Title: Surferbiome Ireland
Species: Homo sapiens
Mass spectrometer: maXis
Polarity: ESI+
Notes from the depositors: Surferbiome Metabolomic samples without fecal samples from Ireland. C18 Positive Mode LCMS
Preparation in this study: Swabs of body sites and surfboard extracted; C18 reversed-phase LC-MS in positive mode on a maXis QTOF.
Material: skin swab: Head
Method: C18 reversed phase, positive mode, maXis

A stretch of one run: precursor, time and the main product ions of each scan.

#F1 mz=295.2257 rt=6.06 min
87.0463,"0.49";
89.9843,"0.60";
95.0806,"0.46";
123.1244,"0.58";
125.0953,"0.47";
127.1088,"0.79";
143.0879,"0.45";
161.1313,"0.55";
163.1501,"0.46";
195.1420,"0.51";
237.1829,"0.47";
277.2204,"1.00";
293.2104,"0.66";
295.2232,"0.77"

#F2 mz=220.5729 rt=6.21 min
105.0326,"0.94";
106.0351,"0.31";
119.0451,"0.33";
160.9965,"0.48";
163.0759,"0.42";
164.0842,"0.28";
179.0068,"0.38";
197.0164,"0.42";
200.1497,"0.31";
200.9830,"0.24";
203.1843,"0.26";
209.0641,"0.61";
214.8627,"0.26";
218.0680,"1.00"

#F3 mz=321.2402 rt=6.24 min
93.0765,"0.05";
111.1178,"0.06";
115.0387,"0.05";
125.0686,"0.05";
127.1401,"0.05";
151.0985,"0.08";
167.1437,"0.05";
192.1875,"0.05";
193.1560,"0.05";
233.1832,"0.05";
245.2268,"0.10";
281.2444,"0.10";
305.2719,"0.05";
321.2409,"1.00"

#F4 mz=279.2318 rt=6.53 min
83.0520,"0.33";
95.0837,"0.58";
105.0692,"0.45";
109.1016,"0.33";
131.0906,"0.33";
149.0231,"0.76";
153.1310,"0.50";
167.1471,"0.32";
199.1640,"0.33";
223.1691,"0.32";
233.2350,"0.43";
243.2089,"0.54";
261.2210,"0.42";
279.2360,"1.00"

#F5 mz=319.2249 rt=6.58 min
105.0326,"0.06";
109.1009,"0.06";
127.1514,"0.07";
129.0932,"0.07";
143.1042,"0.06";
154.8033,"0.06";
171.1380,"0.06";
199.1697,"0.06";
211.2044,"0.06";
225.2060,"0.07";
268.1494,"0.06";
276.2331,"0.07";
283.2571,"0.10";
319.2254,"1.00"

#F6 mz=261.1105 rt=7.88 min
80.9460,"0.11";
110.0622,"0.15";
123.0804,"0.11";
141.0551,"0.05";
167.1027,"0.09";
184.0984,"0.10";
210.1570,"0.08";
252.9548,"0.12";
258.9301,"0.15";
261.1107,"1.00"

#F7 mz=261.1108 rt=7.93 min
119.0841,"0.09";
154.1262,"0.05";
165.0889,"0.11";
192.1241,"0.12";
192.9378,"0.01";
203.2012,"0.12";
207.1390,"0.10";
208.1473,"0.08";
209.1494,"0.15";
225.1422,"0.10";
258.8659,"0.01";
261.1114,"1.00"

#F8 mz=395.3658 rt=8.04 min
107.0856,"0.31";
109.1004,"0.32";
125.1307,"0.31";
157.1024,"0.47";
159.1159,"0.47";
160.1167,"0.52";
177.1629,"0.33";
179.1954,"0.31";
215.1818,"0.31";
241.1962,"0.37";
273.2606,"0.34";
295.2415,"0.37";
377.3256,"0.81";
395.3659,"1.00"

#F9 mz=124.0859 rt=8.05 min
85.9222,"0.06";
105.9266,"0.08";
106.1210,"0.07";
124.0870,"1.00"

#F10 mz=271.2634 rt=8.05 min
100.0806,"0.56";
103.0756,"0.55";
123.1154,"0.39";
153.0938,"0.50";
159.0836,"0.42";
163.1534,"0.50";
178.9959,"0.62";
195.1334,"0.40";
198.1886,"0.53";
207.0988,"0.53";
209.0773,"0.55";
211.1259,"0.38";
254.1349,"0.50";
271.2596,"1.00"

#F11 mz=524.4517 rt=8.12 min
133.0840,"0.90";
168.0598,"0.38";
253.1478,"0.47";
327.1994,"0.46";
349.1767,"0.58";
442.3749,"0.57";
483.3443,"0.63";
507.4244,"0.46";
508.4326,"0.47";
509.4046,"1.00";
510.3993,"0.51";
522.3918,"0.43";
522.4490,"0.38";
524.4465,"1.00"

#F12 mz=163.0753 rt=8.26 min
103.0514,"0.43";
105.0326,"0.91";
105.8632,"0.25";
116.9505,"0.34";
136.8466,"0.05";
163.0771,"1.00"

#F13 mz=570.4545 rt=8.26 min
107.0856,"0.21";
108.0877,"0.22";
133.0854,"0.35";
137.1328,"0.20";
221.1904,"0.30";
272.2790,"0.21";
290.2166,"0.20";
315.1299,"0.20";
527.4503,"0.21";
537.4034,"0.25";
552.4955,"0.22";
553.4362,"0.34";
568.4353,"0.23";
570.4527,"1.00"

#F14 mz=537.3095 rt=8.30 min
94.0802,"0.10";
143.1069,"0.22";
149.1340,"0.11";
166.0941,"0.11";
173.0962,"0.10";
177.1127,"0.11";
219.1494,"0.10";
249.1936,"0.12";
309.2765,"0.11";
310.2814,"0.14";
534.3862,"0.16";
535.3900,"0.31";
535.4564,"0.12";
537.3070,"1.00"

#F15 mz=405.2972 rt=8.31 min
81.0676,"0.16";
95.0854,"0.18";
133.0986,"0.17";
135.0781,"0.17";
145.1040,"0.21";
149.0560,"0.23";
151.0763,"0.17";
220.1009,"0.17";
229.1995,"0.16";
385.3488,"0.16";
389.2359,"0.24";
403.2267,"0.18";
403.3325,"0.18";
405.2980,"1.00"

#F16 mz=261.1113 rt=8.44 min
90.9790,"0.06";
95.9833,"0.08";
105.0285,"0.08";
139.0860,"0.11";
169.0898,"0.05";
184.1039,"0.10";
189.1219,"0.10";
207.1364,"0.09";
209.1525,"0.09";
227.1671,"0.11";
228.1658,"0.10";
240.7351,"0.11";
244.1738,"0.11";
261.1096,"1.00"

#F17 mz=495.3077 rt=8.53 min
109.0612,"0.05";
127.1109,"0.09";
149.0568,"0.10";
155.1074,"0.06";
209.1493,"0.09";
297.2219,"0.08";
339.2328,"0.06";
453.3748,"0.06";
463.3786,"0.05";
479.4031,"0.07";
492.3676,"0.13";
493.3727,"0.06";
493.3982,"0.06";
495.3075,"1.00"

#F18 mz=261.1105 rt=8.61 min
107.0653,"0.10";
151.1083,"0.08";
167.1053,"0.07";
173.1331,"0.11";
184.8868,"0.07";
202.0753,"0.08";
207.1078,"0.06";
218.0976,"0.06";
220.1544,"0.12";
225.1045,"0.08";
227.1763,"0.11";
243.1673,"0.09";
252.2219,"0.13";
261.1103,"1.00"

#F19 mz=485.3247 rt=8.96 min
89.0581,"0.09";
205.1243,"0.11";
218.1586,"0.10";
236.2379,"0.10";
264.2693,"0.09";
283.1699,"0.09";
464.4424,"0.11";
465.3784,"0.13";
465.4446,"0.18";
466.3802,"0.15";
468.5025,"0.11";
483.3742,"0.09";
483.4054,"0.10";
485.3233,"1.00"

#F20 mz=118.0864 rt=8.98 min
91.0566,"0.22";
118.0865,"1.00"

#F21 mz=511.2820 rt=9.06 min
89.0571,"0.17";
99.0483,"0.16";
126.0933,"0.22";
137.1314,"0.21";
142.9389,"1.00";
144.9348,"0.22";
175.1186,"0.17";
194.0799,"0.18";
207.1009,"0.14";
221.1611,"0.15";
384.3645,"0.14";
508.3984,"0.14";
509.4273,"0.36";
511.2830,"0.66"

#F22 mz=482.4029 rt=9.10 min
111.1156,"0.34";
127.1445,"0.35";
147.0645,"0.40";
153.1061,"0.40";
155.1272,"0.35";
161.0957,"0.76";
177.1154,"0.40";
179.1056,"0.76";
226.1117,"0.46";
283.1843,"0.44";
333.3071,"0.34";
465.3813,"1.00";
466.3873,"0.45";
482.4060,"0.91"

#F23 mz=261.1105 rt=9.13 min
92.9576,"0.04";
146.9008,"0.04";
161.1035,"0.06";
167.1104,"0.05";
184.1037,"0.04";
193.0097,"0.06";
200.1357,"0.04";
202.1176,"0.07";
205.2040,"0.05";
207.1363,"0.05";
225.1372,"0.05";
227.7605,"0.04";
243.1218,"0.05";
261.1113,"1.00"

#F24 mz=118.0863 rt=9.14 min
78.4914,"0.19";
118.0866,"1.00"

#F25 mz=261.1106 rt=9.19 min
125.0797,"0.06";
134.1165,"0.06";
155.0357,"0.09";
163.1104,"0.09";
183.0909,"0.07";
199.1667,"0.07";
201.0507,"0.06";
225.1479,"0.13";
227.1634,"0.10";
228.1776,"0.08";
231.1207,"0.08";
243.1930,"0.06";
251.8682,"0.10";
261.1113,"1.00"

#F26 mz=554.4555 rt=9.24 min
133.0881,"0.15";
140.1075,"0.11";
142.9381,"0.29";
147.1174,"0.13";
152.1057,"0.13";
179.1504,"0.11";
236.2059,"0.15";
262.2568,"0.15";
280.1839,"0.14";
337.1027,"0.24";
384.3572,"0.11";
430.3316,"0.14";
511.2822,"0.12";
554.4547,"1.00"

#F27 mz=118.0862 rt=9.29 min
97.3925,"0.32";
118.0867,"1.00"

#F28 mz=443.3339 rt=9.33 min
86.0975,"0.07";
87.0426,"0.08";
144.0955,"0.07";
161.1489,"0.07";
233.0747,"0.12";
244.2172,"0.07";
245.2216,"0.07";
259.0309,"0.06";
277.0397,"0.07";
333.1588,"0.08";
359.0143,"0.07";
371.1511,"0.07";
428.3466,"0.07";
443.3340,"1.00"

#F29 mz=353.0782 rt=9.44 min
120.9832,"0.13";
151.0985,"0.11";
153.1235,"0.13";
164.0741,"0.13";
179.1053,"0.12";
217.2001,"0.19";
252.1334,"0.14";
280.7744,"0.14";
285.0103,"0.12";
296.1683,"0.14";
307.2471,"0.11";
351.1260,"0.11";
351.2169,"1.00";
353.0799,"0.15"

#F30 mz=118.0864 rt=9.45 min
117.0753,"0.29";
117.0925,"0.21";
118.0851,"1.00";
118.1202,"0.22"

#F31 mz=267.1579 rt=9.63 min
91.0527,"0.25";
101.0593,"0.23";
132.1073,"0.11";
139.0598,"0.17";
165.1117,"0.15";
168.1395,"0.18";
179.0623,"0.17";
191.1045,"0.17";
195.1277,"0.25";
206.0872,"0.14";
208.1355,"0.21";
249.1457,"0.18";
265.1364,"0.14";
267.1606,"1.00"

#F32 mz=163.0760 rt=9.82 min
105.0324,"1.00";
125.0553,"0.34";
129.9641,"0.25";
136.0898,"0.24";
143.0427,"0.08";
156.1789,"0.39";
163.0751,"0.89"

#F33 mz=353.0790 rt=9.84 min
124.0923,"0.21";
152.1023,"0.24";
217.0799,"0.23";
226.9628,"0.24";
245.1904,"0.18";
262.7632,"0.23";
275.1799,"0.23";
293.1858,"0.19";
307.2510,"0.24";
313.1502,"0.20";
333.2094,"0.19";
351.1731,"0.32";
351.2117,"1.00";
353.0786,"0.19"

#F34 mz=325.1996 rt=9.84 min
101.0615,"0.27";
119.0884,"0.29";
149.0626,"0.42";
161.0681,"0.26";
165.1247,"0.28";
187.1450,"0.28";
190.0167,"0.33";
261.1995,"0.28";
263.1725,"0.34";
280.1550,"0.28";
307.1744,"0.30";
323.1484,"0.58";
323.1770,"0.36";
325.1992,"1.00"

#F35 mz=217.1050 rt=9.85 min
80.9475,"0.16";
90.9764,"0.20";
125.0575,"0.13";
161.1160,"0.19";
162.1016,"0.19";
173.0911,"0.18";
175.1167,"0.20";
188.8375,"0.08";
190.0962,"0.15";
217.1041,"1.00"

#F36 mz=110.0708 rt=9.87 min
105.4955,"0.17";
110.0712,"1.00"

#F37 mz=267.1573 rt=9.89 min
79.0631,"0.15";
100.1106,"0.18";
121.0752,"0.18";
139.1095,"0.15";
163.1081,"0.15";
165.0815,"0.17";
165.1071,"0.14";
167.0591,"0.12";
197.0852,"0.14";
208.0615,"0.13";
210.1253,"0.14";
239.0910,"0.15";
249.1453,"0.30";
267.1587,"1.00"

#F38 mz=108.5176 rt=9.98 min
74.9726,"0.52";
87.0030,"1.00";
89.0516,"0.45";
90.9544,"0.35";
95.0120,"0.22";
98.0141,"0.39";
100.1107,"0.25";
100.9577,"0.35"

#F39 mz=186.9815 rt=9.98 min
114.9558,"0.37";
116.9503,"0.79";
117.9602,"0.68";
118.9675,"0.50";
134.0155,"0.46";
136.0505,"0.39";
142.9944,"0.38";
145.9535,"0.90";
150.9570,"0.58";
160.1086,"0.35";
162.9702,"0.59";
163.9641,"0.98";
181.9760,"1.00";
182.9756,"0.37"

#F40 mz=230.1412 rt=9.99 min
84.0460,"0.07";
105.0326,"0.10";
106.0353,"0.07";
123.0782,"0.08";
148.1057,"0.06";
150.9496,"0.09";
160.9952,"0.09";
179.0150,"0.11";
186.9795,"0.08";
190.9086,"0.11";
197.0155,"0.10";
209.0692,"0.14";
210.9214,"0.08";
230.1405,"1.00"

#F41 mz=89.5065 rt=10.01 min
75.8771,"0.04";
78.0017,"0.18";
79.0190,"0.27";
87.0029,"1.00"

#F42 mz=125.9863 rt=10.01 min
81.9236,"0.32";
84.9594,"1.00";
98.9622,"0.21";
102.9345,"0.25";
102.9708,"0.92";
106.9418,"0.22";
106.9624,"0.20";
106.9953,"0.29";
107.0837,"0.31";
107.9484,"0.34";
114.0187,"0.42";
115.0708,"0.13";
120.9854,"0.13";
125.9831,"0.08"

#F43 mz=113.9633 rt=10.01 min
84.9595,"0.41";
90.9495,"0.31";
99.0038,"0.34";
99.0710,"0.46";
100.9416,"0.44";
102.0029,"0.43";
102.9567,"0.42";
102.9870,"0.49";
103.0085,"0.62";
110.1497,"0.51";
113.9640,"1.00"
